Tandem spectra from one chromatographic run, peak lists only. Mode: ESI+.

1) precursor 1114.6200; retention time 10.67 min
# +++ above 20% of base peak
535.325, 563.320, 622.356, 650.353, 698.388, 726.383, 727.385, 785.421, 795.404, 813.414, 814.417, 968.516
# ++ 5-20%
130.087, 279.170, 392.254, 564.326, 651.351, 796.394

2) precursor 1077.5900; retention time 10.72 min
# +++ above 20% of base peak
162.092, 275.175, 295.177, 336.192, 353.219, 468.283, 469.284, 513.269, 514.271, 586.264
# ++ 5-20%
86.097, 92.041, 226.119, 276.180, 313.187, 335.135, 585.264, 1043.247

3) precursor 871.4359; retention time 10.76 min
# +++ above 20% of base peak
130.087, 136.076, 293.149
# ++ 5-20%
128.107, 172.072, 181.098, 184.073, 222.978, 312.181, 340.190, 664.711

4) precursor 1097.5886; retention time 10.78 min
# +++ above 20% of base peak
130.087, 279.171, 535.325, 563.319, 564.323, 622.357, 650.351, 698.388, 708.370, 726.382, 727.384, 785.418, 795.402, 813.414, 814.418
# ++ 5-20%
84.081, 392.255, 796.400

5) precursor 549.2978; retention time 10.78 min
# +++ above 20% of base peak
128.107, 130.086, 136.076
# ++ 5-20%
86.097, 131.090, 156.102, 279.170
# + below 5%
84.081, 137.079, 171.113, 243.134, 293.150, 392.255, 448.219, 535.325

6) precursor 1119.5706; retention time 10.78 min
# +++ above 20% of base peak
599.281, 1119.570
# ++ 5-20%
543.278, 600.284
# + below 5%
92.041, 544.286, 799.435, 827.424, 877.448, 962.494, 990.493, 1089.550, 1101.561, 1102.556

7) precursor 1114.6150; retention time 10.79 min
# +++ above 20% of base peak
535.324, 563.319, 622.358, 650.351, 698.387, 726.383, 727.386, 744.392, 785.418, 795.404, 796.405, 813.414, 814.416, 968.507
# ++ 5-20%
130.087, 279.170, 564.322, 969.510

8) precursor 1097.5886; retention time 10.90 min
# +++ above 20% of base peak
130.086, 279.171, 392.254, 535.325, 563.319, 622.356, 650.352, 698.387, 726.382, 727.385, 785.419, 795.403, 796.397, 813.416, 814.418
# ++ 5-20%
84.081, 448.218, 564.321

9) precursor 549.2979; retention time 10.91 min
# +++ above 20% of base peak
128.107, 130.086, 136.076
# ++ 5-20%
86.097, 131.090, 156.102, 279.170
# + below 5%
84.081, 129.111, 171.113, 243.134, 285.155, 293.149, 392.255, 448.218, 535.324

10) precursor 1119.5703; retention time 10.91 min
# +++ above 20% of base peak
599.280, 1119.571
# ++ 5-20%
543.279
# + below 5%
80.994, 92.040, 235.970, 305.819, 544.284, 599.373, 600.282, 611.286, 866.935, 916.858, 962.489

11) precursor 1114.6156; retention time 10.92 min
# +++ above 20% of base peak
392.256, 535.324, 563.318, 650.353, 698.389, 726.382, 727.383, 744.391, 785.420, 795.406, 796.399, 813.412, 814.421, 968.519
# ++ 5-20%
84.081, 130.086, 279.170, 622.359

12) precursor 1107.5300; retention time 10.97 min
# +++ above 20% of base peak
711.331, 1063.544, 1064.547
# ++ 5-20%
146.070, 153.011, 244.783, 288.695, 314.099, 425.717, 712.342, 983.151

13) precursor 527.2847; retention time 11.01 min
# +++ above 20% of base peak
339.289
# ++ 5-20%
86.097, 128.107, 136.076, 156.102, 267.171, 475.282
# + below 5%
84.081, 116.071, 155.011, 265.253, 266.172, 354.308, 409.709

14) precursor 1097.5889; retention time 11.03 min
# +++ above 20% of base peak
563.322, 698.385, 726.381, 727.380, 785.416, 795.403, 813.417, 814.414
# ++ 5-20%
84.082, 130.087, 279.171, 650.348, 681.366, 699.383, 708.371, 709.366, 796.396, 968.501

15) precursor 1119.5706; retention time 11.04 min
# +++ above 20% of base peak
1119.573
# ++ 5-20%
599.280
# + below 5%
79.972, 92.048, 189.004, 521.502, 524.548, 605.345, 735.067, 960.324, 1098.917

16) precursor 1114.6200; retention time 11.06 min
# +++ above 20% of base peak
354.203, 698.382, 726.382, 727.383, 796.396, 813.409, 968.499
# ++ 5-20%
563.321, 650.347, 681.360, 708.366, 709.372, 744.382, 786.423, 795.397, 814.414, 855.461, 969.506

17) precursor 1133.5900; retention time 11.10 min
# +++ above 20% of base peak
1133.586
# ++ 5-20%
92.048, 340.186, 430.192, 472.059, 531.368, 599.015, 599.283, 891.166
# + below 5%
102.043, 136.172, 335.874

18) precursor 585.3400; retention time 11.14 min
# +++ above 20% of base peak
123.117, 371.218, 372.221, 585.339
# ++ 5-20%
202.108, 324.217, 331.187
# + below 5%
81.071, 84.045, 115.039, 124.121, 133.050, 255.159, 266.173, 325.220, 397.233

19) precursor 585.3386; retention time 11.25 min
# +++ above 20% of base peak
216.123
# ++ 5-20%
123.117, 217.127, 371.218, 585.338
# + below 5%
81.071, 124.121, 159.065, 176.092, 202.107, 242.139, 298.202, 324.217, 372.221

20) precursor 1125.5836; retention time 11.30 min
# +++ above 20% of base peak
130.086, 477.274, 546.292, 574.289, 591.317, 661.321, 678.342, 726.385, 737.353, 754.379, 755.378, 813.412, 823.397, 824.386, 841.410, 842.414, 883.456, 884.457

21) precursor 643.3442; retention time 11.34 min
# +++ above 20% of base peak
123.117, 216.123
# ++ 5-20%
92.048, 217.126, 274.129, 429.223, 643.346
# + below 5%
73.029, 84.082, 86.097, 89.060, 136.075, 159.064, 176.091, 242.139, 298.202, 371.218, 635.709

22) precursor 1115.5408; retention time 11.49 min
# +++ above 20% of base peak
1115.539
# ++ 5-20%
92.048, 726.383, 727.383, 814.419
# + below 5%
84.082, 130.087, 152.861, 355.080, 563.319, 785.414, 795.401, 813.415, 855.441, 891.422, 892.437, 944.460, 1098.836

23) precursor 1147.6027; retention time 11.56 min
# +++ above 20% of base peak
599.280, 1147.601
# ++ 5-20%
571.312, 600.287
# + below 5%
400.932, 411.146, 605.678, 755.879, 765.331, 990.523

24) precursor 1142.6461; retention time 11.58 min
# +++ above 20% of base peak
279.171, 535.324, 563.318, 650.350, 698.388, 726.381, 727.387, 785.416, 795.406, 796.400, 813.413, 814.411, 996.548
# ++ 5-20%
293.150, 622.356, 708.371, 786.419, 942.490

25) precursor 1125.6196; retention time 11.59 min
# +++ above 20% of base peak
84.081, 130.087, 279.171, 392.254, 535.325, 563.320, 622.354, 650.351, 698.388, 708.372, 726.382, 727.386, 785.420, 795.401, 796.402, 813.415, 814.419
# ++ 5-20%
479.286

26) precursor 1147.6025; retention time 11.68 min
# +++ above 20% of base peak
599.279, 1147.602
# ++ 5-20%
571.311
# + below 5%
92.041, 99.138, 191.044, 284.881, 317.220, 361.866, 390.147, 600.285, 746.840, 1086.751

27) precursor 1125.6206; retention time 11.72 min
# +++ above 20% of base peak
84.081, 130.086, 279.169, 535.326, 563.321, 622.352, 650.347, 698.386, 708.373, 726.384, 727.388, 785.422, 795.404, 796.393, 813.412, 814.419
# ++ 5-20%
392.255, 448.219

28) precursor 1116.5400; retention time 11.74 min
# +++ above 20% of base peak
1116.544
# ++ 5-20%
92.049
# + below 5%
87.047, 134.825, 215.255, 311.183, 520.540, 597.809

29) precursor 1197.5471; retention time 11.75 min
# +++ above 20% of base peak
863.429, 932.445, 1115.574, 1116.575
# ++ 5-20%
186.171, 585.261, 845.416, 864.431, 1008.494, 1181.521
# + below 5%
96.030, 102.067, 324.236

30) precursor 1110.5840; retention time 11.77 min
# +++ above 20% of base peak
336.192, 546.291, 660.334, 688.331, 737.349, 754.375, 806.367, 815.427, 823.398, 851.392, 869.433, 892.456, 903.426, 904.423, 920.448, 921.447, 938.459, 939.463

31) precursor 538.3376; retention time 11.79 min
# +++ above 20% of base peak
123.117, 202.107, 216.123, 324.217, 538.339
# ++ 5-20%
92.041, 217.126, 416.226
# + below 5%
81.071, 89.060, 115.040, 115.087, 176.091, 184.073, 299.064, 300.061, 367.322, 417.232

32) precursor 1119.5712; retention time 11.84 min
# +++ above 20% of base peak
1119.567
# ++ 5-20%
92.048, 309.782, 521.469, 530.664
# + below 5%
169.042, 257.187, 357.176

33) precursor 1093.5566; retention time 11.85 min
# +++ above 20% of base peak
130.086, 308.197, 546.293, 591.317, 643.309, 660.336, 688.329, 726.381, 754.377, 806.376, 815.427, 851.392, 852.409, 903.427, 920.452, 921.448, 938.462, 939.464

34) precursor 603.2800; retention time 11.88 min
# +++ above 20% of base peak
128.107, 136.076, 377.266
# ++ 5-20%
86.097, 378.269
# + below 5%
84.081, 89.060, 107.968, 130.065, 135.117, 156.139, 214.253, 230.994, 249.003, 345.002

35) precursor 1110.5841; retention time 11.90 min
# +++ above 20% of base peak
660.333, 688.329, 754.380, 815.432, 851.397, 852.405, 869.449, 903.428, 904.433, 920.450, 921.448, 938.462, 939.463
# ++ 5-20%
336.191, 546.294, 726.379, 892.451, 893.449

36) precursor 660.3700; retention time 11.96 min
# +++ above 20% of base peak
102.092, 216.123, 539.333, 540.336
# ++ 5-20%
368.352, 369.356, 571.362
# + below 5%
93.082, 123.117, 124.112, 133.086, 202.107, 436.228

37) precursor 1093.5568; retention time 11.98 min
# +++ above 20% of base peak
336.192, 546.293, 574.288, 643.309, 660.335, 688.332, 754.374, 806.375, 815.430, 823.399, 851.395, 852.404, 903.426, 904.432, 920.450, 921.445, 938.461, 939.469

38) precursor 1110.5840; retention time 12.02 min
# +++ above 20% of base peak
574.286, 660.336, 688.329, 754.374, 806.371, 815.427, 823.398, 851.394, 852.411, 892.459, 903.427, 904.428, 920.452, 921.448, 938.463, 939.464
# ++ 5-20%
546.293, 869.441

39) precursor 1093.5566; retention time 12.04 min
# +++ above 20% of base peak
904.429, 921.454, 922.450, 939.465, 940.467
# ++ 5-20%
661.340, 816.431, 824.407, 852.402, 853.403, 870.442, 893.462, 903.427, 905.430, 920.452, 923.452, 938.465, 979.501

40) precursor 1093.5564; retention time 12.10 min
# +++ above 20% of base peak
308.197, 336.192, 546.291, 574.287, 591.312, 643.310, 660.336, 688.330, 726.382, 806.372, 815.431, 851.395, 852.401, 903.426, 920.450, 921.449, 938.460, 939.459

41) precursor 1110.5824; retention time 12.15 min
# +++ above 20% of base peak
660.337, 688.333, 754.377, 815.426, 851.393, 852.407, 892.453, 903.426, 904.428, 920.451, 921.445, 938.462, 939.464
# ++ 5-20%
336.192, 546.292, 574.285, 643.312, 806.375

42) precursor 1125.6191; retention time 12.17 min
# +++ above 20% of base peak
92.048, 130.086, 563.319, 622.356, 650.353, 698.387, 726.381, 727.387, 785.416, 795.399, 813.410, 814.418
# ++ 5-20%
479.292, 564.317, 699.390, 784.378, 786.407, 855.456

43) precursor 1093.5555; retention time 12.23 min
# +++ above 20% of base peak
181.098, 308.197, 336.192, 546.293, 591.315, 643.311, 660.336, 688.330, 806.374, 815.429, 851.394, 852.408, 903.426, 904.423, 920.450, 921.446, 938.462, 939.461

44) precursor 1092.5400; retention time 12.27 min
# +++ above 20% of base peak
308.197, 336.192, 546.293, 574.285, 591.314, 643.309, 660.334, 688.330, 726.381, 754.380, 806.378, 815.429, 851.394, 892.453, 903.424, 920.453, 921.435, 938.463

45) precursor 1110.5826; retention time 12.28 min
# +++ above 20% of base peak
643.312, 660.335, 688.329, 815.430, 851.390, 852.406, 903.426, 904.423, 920.450, 921.447, 938.462, 939.465
# ++ 5-20%
336.192, 546.293, 591.311, 754.379, 806.378, 869.443

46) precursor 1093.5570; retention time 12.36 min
# +++ above 20% of base peak
234.113, 336.192, 546.290, 574.285, 591.315, 643.307, 660.334, 688.331, 726.380, 815.431, 851.391, 892.455, 903.428, 904.433, 920.450, 921.445, 938.463, 939.464

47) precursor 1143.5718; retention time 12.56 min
# +++ above 20% of base peak
1143.572
# ++ 5-20%
92.048
# + below 5%
385.112, 601.121, 603.121, 839.902, 1087.136

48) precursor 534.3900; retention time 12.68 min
# +++ above 20% of base peak
195.003, 256.300
# ++ 5-20%
172.206, 176.992, 257.303, 339.289
# + below 5%
340.293

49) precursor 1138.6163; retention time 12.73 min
# +++ above 20% of base peak
574.291, 660.334, 754.381, 843.456, 851.394, 869.435, 903.422, 904.434, 920.452, 921.446, 938.464, 939.460
# ++ 5-20%
92.041, 546.294, 688.334, 823.404, 844.455, 852.404

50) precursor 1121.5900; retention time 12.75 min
# +++ above 20% of base peak
234.113, 364.223, 546.293, 643.306, 660.334, 688.330, 726.379, 806.370, 823.395, 843.460, 851.393, 892.459, 903.425, 904.425, 920.447, 921.457, 938.460, 939.465

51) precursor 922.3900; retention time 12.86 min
# +++ above 20% of base peak
837.409, 838.413
# ++ 5-20%
184.074
# + below 5%
92.048

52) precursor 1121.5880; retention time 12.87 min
# +++ above 20% of base peak
364.223, 546.293, 574.286, 643.309, 660.340, 688.332, 754.374, 806.375, 823.396, 843.458, 851.391, 893.451, 903.425, 904.424, 920.450, 921.449, 938.460, 939.466

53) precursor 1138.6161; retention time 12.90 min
# +++ above 20% of base peak
364.223, 660.334, 688.328, 843.456, 851.391, 869.440, 892.449, 903.426, 904.421, 920.449, 921.448, 938.460, 939.466
# ++ 5-20%
546.291, 643.313, 754.373, 806.371, 852.404

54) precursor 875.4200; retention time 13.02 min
# +++ above 20% of base peak
184.074, 875.425
# ++ 5-20%
108.104, 112.984, 355.074, 410.305, 414.883, 497.786, 593.588, 791.478

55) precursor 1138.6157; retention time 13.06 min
# +++ above 20% of base peak
364.223, 574.285, 643.311, 660.333, 688.333, 806.372, 843.460, 851.394, 852.399, 903.425, 904.429, 920.453, 921.449, 938.464, 939.466
# ++ 5-20%
754.375, 892.457, 893.451

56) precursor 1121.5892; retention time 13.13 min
# +++ above 20% of base peak
364.223, 546.292, 574.290, 643.313, 660.336, 688.331, 806.378, 823.398, 843.456, 851.410, 852.416, 892.448, 903.424, 904.423, 920.449, 921.448, 938.463, 939.463

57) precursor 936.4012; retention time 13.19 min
# +++ above 20% of base peak
92.048, 851.424, 852.428
# ++ 5-20%
184.073, 514.289
# + below 5%
100.024, 113.992, 130.167, 775.748

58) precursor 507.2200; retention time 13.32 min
# +++ above 20% of base peak
195.003, 265.105, 313.274
# ++ 5-20%
176.993, 184.073, 266.108, 314.277
# + below 5%
104.107, 196.006, 467.205

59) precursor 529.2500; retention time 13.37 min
# +++ above 20% of base peak
339.289, 340.293
# ++ 5-20%
155.011, 198.974, 341.297, 529.251
# + below 5%
95.086, 265.253, 437.204, 475.283

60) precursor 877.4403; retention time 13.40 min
# +++ above 20% of base peak
184.074, 877.440
# + below 5%
121.914, 198.973, 337.018, 472.748, 481.106, 539.322, 645.700, 786.723, 793.495, 831.867

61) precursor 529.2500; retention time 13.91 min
# +++ above 20% of base peak
339.289, 340.293
# ++ 5-20%
155.010, 198.974, 341.299, 529.251
# + below 5%
265.253, 437.204, 475.281

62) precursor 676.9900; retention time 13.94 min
# +++ above 20% of base peak
514.307, 675.356
# ++ 5-20%
184.074, 348.989, 350.986, 513.303, 515.309

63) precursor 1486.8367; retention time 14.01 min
# +++ above 20% of base peak
163.060, 313.274, 331.284
# ++ 5-20%
127.039, 145.049, 237.222, 239.237, 311.258, 314.277, 329.269, 675.356, 839.430
# + below 5%
332.288, 676.359, 840.426

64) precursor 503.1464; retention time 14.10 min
# +++ above 20% of base peak
263.068, 313.274
# ++ 5-20%
264.071, 314.277

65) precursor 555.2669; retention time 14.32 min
# +++ above 20% of base peak
141.114, 198.975, 463.220
# ++ 5-20%
112.088, 256.300, 456.239, 464.224, 555.266
# + below 5%
89.060, 92.041, 98.072, 119.086, 133.086, 140.068, 142.117, 413.198

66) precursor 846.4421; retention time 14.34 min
# +++ above 20% of base peak
119.086, 135.081
# ++ 5-20%
120.089, 281.138, 415.211
# + below 5%
129.055, 147.065, 416.214

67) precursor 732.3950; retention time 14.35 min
# +++ above 20% of base peak
113.060, 119.086, 135.081
# ++ 5-20%
120.089, 281.138, 415.211
# + below 5%
129.055, 147.065, 184.073, 416.214, 437.194

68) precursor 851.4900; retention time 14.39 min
# +++ above 20% of base peak
437.194
# ++ 5-20%
239.237, 313.274, 314.277, 315.280, 438.197
# + below 5%
145.050, 163.060, 240.240, 331.285

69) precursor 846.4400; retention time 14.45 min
# +++ above 20% of base peak
119.086, 184.074
# ++ 5-20%
135.081, 415.211
# + below 5%
120.089, 185.076, 281.137, 323.146, 416.219, 437.198

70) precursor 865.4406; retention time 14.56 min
# +++ above 20% of base peak
865.441
# ++ 5-20%
184.074
# + below 5%
305.282, 355.079, 355.770, 509.954, 569.593, 691.988, 852.240

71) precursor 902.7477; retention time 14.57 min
# +++ above 20% of base peak
184.073, 266.284, 284.295, 311.259, 312.327, 786.769, 787.771
# ++ 5-20%
92.041, 294.315, 302.305, 452.279, 768.763, 769.759, 804.781, 805.784
# + below 5%
246.762, 615.711, 696.391

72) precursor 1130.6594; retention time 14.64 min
# +++ above 20% of base peak
311.258
# ++ 5-20%
155.010, 280.263, 312.262, 391.225, 434.266, 452.278, 701.370
# + below 5%
92.041, 216.064, 237.222

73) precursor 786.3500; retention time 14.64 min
# +++ above 20% of base peak
184.073, 701.372, 702.375
# + below 5%
86.097, 185.077, 195.003

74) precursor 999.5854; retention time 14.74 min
# +++ above 20% of base peak
511.288
# ++ 5-20%
339.292, 512.290
# + below 5%
340.296, 852.858

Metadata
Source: Nostoc punctiforme
Mass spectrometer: Q Exactive
Preparation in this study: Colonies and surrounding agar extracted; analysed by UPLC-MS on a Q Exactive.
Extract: colony and surrounding agar
Strain: ATCC 29133 (PCC 73102)
Genotype: wild type
Study: Nostoc punctiforme ATCC 29133
